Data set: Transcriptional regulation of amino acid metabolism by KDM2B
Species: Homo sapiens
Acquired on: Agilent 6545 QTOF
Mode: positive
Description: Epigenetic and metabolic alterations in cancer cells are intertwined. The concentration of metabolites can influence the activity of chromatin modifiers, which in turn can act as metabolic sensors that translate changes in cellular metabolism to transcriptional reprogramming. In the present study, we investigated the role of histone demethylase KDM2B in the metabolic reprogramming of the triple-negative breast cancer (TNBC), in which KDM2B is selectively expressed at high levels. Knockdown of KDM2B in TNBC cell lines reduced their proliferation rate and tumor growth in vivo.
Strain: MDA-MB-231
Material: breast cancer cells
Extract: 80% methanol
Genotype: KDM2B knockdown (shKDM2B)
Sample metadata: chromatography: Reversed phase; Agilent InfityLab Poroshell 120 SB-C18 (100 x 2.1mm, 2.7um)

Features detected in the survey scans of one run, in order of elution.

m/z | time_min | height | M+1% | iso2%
229.1065 | 7.03 | 1.8e5 | - | -
540.9828 | 7.04 | 4.4e5 | 87 | -
387.2595 | 7.05 | 5.3e5 | 21 | -
507.2125 | 7.05 | 5.1e5 | 23 | 8
95.0858 | 7.05 | 4.7e5 | - | -
549.2724 | 7.05 | 1.9e5 | 59 | -
529.5925 | 7.06 | 2.2e5 | 72 | -
232.1536 | 7.08 | 3.3e5 | 17 | -
183.1012 | 7.08 | 2.3e5 | - | -
178.0859 | 7.08 | 1.7e5 | - | -
364.1894 | 7.09 | 1.2e6 | 16 | -
601.3654 | 7.09 | 6.0e5 | 29 | -
380.1840 | 7.10 | 5.4e5 | 16 | -
192.1015 | 7.10 | 4.6e5 | 15 | -
307.1315 | 7.10 | 1.7e5 | - | -
190.0893 | 7.12 | 2.0e5 | - | -
766.8530 | 7.14 | 9.9e5 | 75 | -
547.2848 | 7.14 | 2.1e5 | 59 | -
774.8507 | 7.14 | 1.7e5 | 81 | -
668.0908 | 7.15 | 6.2e5 | 114 | -
549.2690 | 7.15 | 4.3e5 | 80 | -
890.4533 | 7.15 | 3.4e5 | 118 | -
276.1434 | 7.15 | 3.3e5 | - | -
765.8466 | 7.15 | 2.9e5 | 85 | -
535.0762 | 7.15 | 2.7e5 | - | -
297.1256 | 7.15 | 2.6e5 | 19 | -
667.8390 | 7.15 | 2.2e5 | - | -
675.6550 | 7.15 | 2.0e5 | 90 | -
672.3397 | 7.15 | 1.8e5 | 41 | -
535.2758 | 7.15 | 1.8e5 | - | -
506.9936 | 7.15 | 1.7e5 | 54 | -
149.1170 | 7.16 | 1.6e6 | 7 | -
668.3438 | 7.16 | 7.8e5 | 53 | -
166.1432 | 7.16 | 4.4e5 | - | -
534.8754 | 7.16 | 3.5e5 | - | -
534.6744 | 7.16 | 3.3e5 | - | -
295.1099 | 7.16 | 2.3e5 | - | -
131.1064 | 7.16 | 1.7e5 | - | -
457.2642 | 7.17 | 6.4e5 | 23 | -
240.0858 | 7.18 | 2.7e5 | - | -
601.3652 | 7.20 | 4.0e5 | 31 | -
721.3542 | 7.20 | 3.6e5 | 88 | -
257.1141 | 7.20 | 3.0e5 | - | -
481.2397 | 7.20 | 1.7e5 | 66 | -
565.2979 | 7.20 | 1.7e5 | 31 | -
278.1595 | 7.23 | 4.4e5 | - | -
400.2442 | 7.23 | 3.1e5 | 48 | -
559.3097 | 7.23 | 3.0e5 | 45 | -
180.0804 | 7.23 | 2.9e5 | - | -
465.2337 | 7.23 | 2.6e5 | 37 | -
559.0590 | 7.23 | 2.1e5 | 97 | -
447.4487 | 7.23 | 2.0e5 | - | -
447.6499 | 7.23 | 2.0e5 | - | -
745.0767 | 7.23 | 1.9e5 | 143 | -
447.8506 | 7.23 | 1.7e5 | - | -
306.1904 | 7.24 | 6.5e5 | 13 | -
587.2336 | 7.24 | 5.0e5 | 30 | -
650.6482 | 7.24 | 4.3e5 | 110 | -
459.2549 | 7.24 | 2.5e5 | 22 | -
467.9077 | 7.24 | 1.9e5 | 53 | -
254.1016 | 7.26 | 6.0e5 | - | -
109.1014 | 7.26 | 2.4e5 | - | -
561.2875 | 7.26 | 2.1e5 | - | -
561.4892 | 7.26 | 1.7e5 | - | -
153.0544 | 7.27 | 3.6e5 | - | -
455.7357 | 7.27 | 2.3e5 | 44 | -
258.1328 | 7.27 | 2.0e5 | - | -
136.0753 | 7.28 | 4.2e5 | - | -
292.1749 | 7.28 | 2.7e5 | - | -
341.1158 | 7.28 | 2.1e5 | - | -
314.7098 | 7.29 | 6.9e5 | 35 | -
201.1466 | 7.29 | 3.5e5 | 19 | -
401.2867 | 7.29 | 1.7e5 | - | -
243.1331 | 7.30 | 6.8e5 | - | -
138.0911 | 7.30 | 2.7e5 | - | -
143.1066 | 7.30 | 2.1e5 | - | -
279.1699 | 7.32 | 5.0e5 | 20 | -
321.1675 | 7.32 | 2.0e5 | 35 | -
302.2065 | 7.33 | 2.7e5 | 18 | -
344.7146 | 7.34 | 2.7e5 | - | -
462.9299 | 7.35 | 3.1e5 | 74 | -
568.3443 | 7.35 | 2.5e5 | 58 | -
592.7931 | 7.36 | 2.1e5 | 48 | -
445.2531 | 7.36 | 1.8e5 | 54 | -
415.7343 | 7.38 | 2.9e5 | 10 | -
478.2720 | 7.39 | 1.8e5 | 54 | -
307.1315 | 7.39 | 1.7e5 | - | -
607.2763 | 7.39 | 1.7e5 | 39 | -
579.7915 | 7.42 | 3.8e5 | 63 | -
402.2322 | 7.42 | 3.5e5 | 18 | -
276.1435 | 7.42 | 2.3e5 | 14 | -
386.8643 | 7.42 | 2.1e5 | 54 | -
371.2267 | 7.43 | 1.2e6 | 15 | -
416.2851 | 7.43 | 6.4e5 | 18 | -
294.1903 | 7.43 | 5.9e5 | - | -
407.2520 | 7.43 | 3.1e5 | 47 | -
432.2604 | 7.43 | 3.0e5 | - | -
685.7105 | 7.43 | 3.0e5 | 115 | -
437.2276 | 7.45 | 3.3e5 | 43 | -
719.8865 | 7.47 | 4.2e5 | 78 | -
513.0138 | 7.47 | 3.8e5 | - | -
512.7619 | 7.47 | 3.1e5 | 68 | -
583.7503 | 7.47 | 2.5e5 | 61 | -
683.3476 | 7.47 | 2.2e5 | 108 | -
376.2322 | 7.49 | 7.2e5 | - | -
360.2117 | 7.49 | 3.8e5 | 17 | -
556.6064 | 7.49 | 1.7e5 | 95 | -
133.0793 | 7.51 | 1.2e6 | - | -
348.2007 | 7.51 | 6.6e5 | 19 | -
377.1447 | 7.51 | 5.6e5 | 19 | -
316.1748 | 7.51 | 2.6e5 | 17 | -
456.2373 | 7.52 | 2.2e5 | 84 | -
548.8268 | 7.52 | 2.1e5 | 54 | -
928.0775 | 7.52 | 2.0e5 | - | -
773.3982 | 7.52 | 1.9e5 | - | -
925.0809 | 7.53 | 3.0e5 | - | -
660.9163 | 7.53 | 2.8e5 | - | -
578.4269 | 7.53 | 2.6e5 | - | -
660.6300 | 7.53 | 2.4e5 | - | -
927.8756 | 7.53 | 1.9e5 | - | -
663.0571 | 7.53 | 1.8e5 | - | -
924.2743 | 7.53 | 1.7e5 | 89 | -
437.2388 | 7.54 | 9.0e5 | 25 | -
924.6792 | 7.54 | 5.3e5 | - | -
770.7331 | 7.54 | 4.6e5 | - | -
924.8800 | 7.54 | 4.2e5 | - | -
924.4757 | 7.54 | 3.7e5 | 19 | -
770.5657 | 7.54 | 3.6e5 | 105 | -
581.8213 | 7.54 | 3.6e5 | - | -
660.7713 | 7.54 | 3.0e5 | - | -
578.1764 | 7.54 | 3.0e5 | 40 | -
581.5712 | 7.54 | 2.7e5 | 74 | -
578.3018 | 7.54 | 2.7e5 | - | -
982.7000 | 7.54 | 2.7e5 | - | -
771.0677 | 7.54 | 2.5e5 | - | -
775.0897 | 7.54 | 2.2e5 | 96 | -
661.0581 | 7.54 | 2.1e5 | - | -
982.8976 | 7.54 | 1.8e5 | - | -
770.3989 | 7.54 | 1.8e5 | 66 | -
660.4847 | 7.54 | 1.7e5 | - | -
109.0649 | 7.54 | 1.7e5 | - | -
594.1840 | 7.55 | 1.5e6 | 52 | -
679.3519 | 7.55 | 1.4e6 | - | -
594.5585 | 7.55 | 1.3e6 | - | -
950.8904 | 7.55 | 1.2e6 | - | -
949.8865 | 7.55 | 1.1e6 | - | -
791.7418 | 7.55 | 9.9e5 | 62 | -
679.4971 | 7.55 | 8.6e5 | - | -
1187.6124 | 7.55 | 8.6e5 | 24 | -
678.7797 | 7.55 | 8.0e5 | 35 | -
1187.3602 | 7.55 | 6.7e5 | 98 | -
594.0577 | 7.55 | 6.0e5 | - | -
1188.1087 | 7.55 | 5.2e5 | - | -
679.6400 | 7.55 | 4.8e5 | - | -
594.8095 | 7.55 | 4.7e5 | - | -
1187.1081 | 7.55 | 3.4e5 | - | -
320.1699 | 7.55 | 3.3e5 | - | -
300.1799 | 7.55 | 2.9e5 | 19 | -
101.0600 | 7.55 | 2.7e5 | - | -
103.1312 | 7.55 | 2.3e5 | - | -
256.0353 | 7.55 | 1.8e5 | - | -
594.9353 | 7.55 | 1.8e5 | - | -
261.0352 | 7.57 | 2.4e5 | - | -
167.1065 | 7.57 | 1.8e5 | - | -
149.1169 | 7.58 | 1.2e6 | 7 | -
260.1853 | 7.58 | 4.2e5 | - | -
272.1485 | 7.58 | 3.9e5 | - | -
592.7821 | 7.58 | 2.3e5 | 48 | -
593.9062 | 7.59 | 2.0e5 | - | -
742.1296 | 7.59 | 1.8e5 | - | -
336.1908 | 7.60 | 6.4e5 | 17 | -
396.2115 | 7.60 | 2.3e5 | - | -
652.0271 | 7.60 | 2.1e5 | 88 | -
352.1861 | 7.60 | 1.9e5 | - | -
741.8792 | 7.60 | 1.7e5 | 77 | -
985.7019 | 7.61 | 1.7e5 | - | -
596.3120 | 7.63 | 8.8e5 | - | -
953.8914 | 7.63 | 5.8e5 | - | -
598.0597 | 7.63 | 5.2e5 | - | -
596.5599 | 7.63 | 3.0e5 | - | -
292.1381 | 7.63 | 2.8e5 | - | -
681.3536 | 7.64 | 1.3e6 | - | -
595.9361 | 7.64 | 1.0e6 | 55 | -
797.0777 | 7.64 | 8.7e5 | - | -
956.4944 | 7.64 | 8.4e5 | - | -
956.6911 | 7.64 | 6.4e5 | - | -
796.9121 | 7.64 | 6.0e5 | 122 | -
683.3524 | 7.64 | 5.9e5 | - | -
680.7802 | 7.64 | 5.7e5 | - | -
797.4121 | 7.64 | 5.5e5 | - | -
782.8637 | 7.64 | 5.3e5 | 73 | -
597.9348 | 7.64 | 4.4e5 | 50 | -
956.8947 | 7.64 | 4.4e5 | - | -
683.6404 | 7.64 | 3.7e5 | - | -
598.1847 | 7.64 | 3.7e5 | - | -
598.3094 | 7.64 | 3.5e5 | - | -
1191.6125 | 7.64 | 3.1e5 | - | -
599.8114 | 7.64 | 2.6e5 | - | -
599.9367 | 7.64 | 2.6e5 | - | -
796.7425 | 7.64 | 2.6e5 | 71 | -
